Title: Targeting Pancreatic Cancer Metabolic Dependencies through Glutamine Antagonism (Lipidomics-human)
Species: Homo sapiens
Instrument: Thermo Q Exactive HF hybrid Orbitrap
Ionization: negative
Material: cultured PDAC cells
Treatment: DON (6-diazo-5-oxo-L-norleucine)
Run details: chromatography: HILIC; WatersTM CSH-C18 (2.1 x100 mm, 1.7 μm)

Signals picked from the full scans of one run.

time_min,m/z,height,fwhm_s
0.15,164.071,4.1e4,10
0.15,121.497,3.5e4,10
0.15,137.104,3.5e4,5
0.15,330.999,3.5e4,8
0.15,261.185,2.8e4,16
0.15,243.024,2.3e4,12
0.15,231.005,2.1e4,5
0.15,136.039,2.1e4,14
0.17,86.024,9.5e4,14
0.17,96.008,9.5e4,16
0.17,95.024,9.2e4,29
0.17,92.020,7.8e4,18
0.17,191.107,7.6e4,7
0.17,169.097,6.7e4,7
0.17,91.036,6.2e4,10
0.17,71.013,4.4e4,9
0.17,72.008,4.2e4,13
0.17,122.023,3.8e4,6
0.17,164.070,3.3e4,17
0.17,77.731,3.1e4,14
0.17,185.154,2.4e4,8
0.17,264.159,2.3e4,16
0.17,120.068,2.0e4,13
0.21,157.086,4.3e4,10
0.21,163.061,4.0e4,5
0.21,71.013,3.8e4,12
0.23,93.018,5.3e4,18
0.23,117.928,2.1e4,13
0.25,68.013,7.9e4,21
0.25,157.051,6.3e4,8
0.27,116.933,2.9e4,17
0.29,106.021,7.1e4,7
0.29,112.072,5.3e4,9
0.29,112.030,5.1e4,13
0.29,91.037,4.4e4,9
0.29,111.019,2.5e4,19
0.32,82.029,1.1e5,17
0.32,107.024,3.5e4,11
0.32,191.107,3.1e4,11
0.32,116.024,2.0e4,9
0.34,150.066,9.1e4,9
0.34,121.040,4.3e4,11
0.34,121.497,3.5e4,20
0.34,160.050,2.7e4,45
0.34,121.474,2.6e4,20
0.34,165.077,2.2e4,26
0.34,156.055,2.2e4,20
0.36,169.097,6.9e4,33
0.36,175.061,5.5e4,12
0.36,144.056,5.0e4,21
0.36,162.066,3.7e4,13
0.36,161.045,2.9e4,40
0.36,156.056,2.4e4,8
0.38,148.051,1.3e5,13
0.41,122.035,1.2e5,11
0.41,177.078,4.4e4,11
0.41,189.077,4.2e4,22
0.41,171.138,3.1e4,18
0.41,135.970,2.3e4,20
0.41,158.072,2.1e4,40
0.43,171.019,2.5e4,9
0.45,77.755,2.5e4,9
0.47,194.905,3.3e4,13
0.50,198.077,7.6e4,32
0.50,107.055,6.8e4,12
0.50,107.015,4.8e4,17
0.50,108.039,4.7e4,15
0.50,146.071,3.9e4,17
0.50,121.494,3.6e4,9
0.50,185.082,3.3e4,23
0.50,151.062,2.1e4,35
0.52,175.062,6.9e4,45
0.52,121.450,5.4e4,27
0.52,77.732,4.1e4,11
0.52,77.765,3.1e4,15
0.52,107.933,3.0e4,13
0.52,170.995,2.4e4,78
0.54,108.019,4.1e4,23
0.54,105.935,4.0e4,5
0.56,114.935,5.2e4,20
0.59,175.062,1.3e5,11
0.59,82.029,9.2e4,19
0.59,107.015,8.3e4,28
0.59,177.077,7.8e4,45
0.59,189.077,7.5e4,44
0.59,190.072,6.9e4,31
0.59,146.071,6.9e4,13
0.59,144.055,6.5e4,51
0.59,138.066,6.2e4,19
0.59,179.056,6.2e4,23
0.59,162.066,6.2e4,39
0.59,107.024,6.0e4,15
0.59,216.088,5.8e4,41
0.59,173.082,5.4e4,47
0.59,156.942,5.1e4,24
0.59,225.088,5.1e4,41
0.59,121.494,4.9e4,31
0.59,134.071,4.3e4,12
0.59,187.061,4.1e4,41
0.59,77.753,3.9e4,5
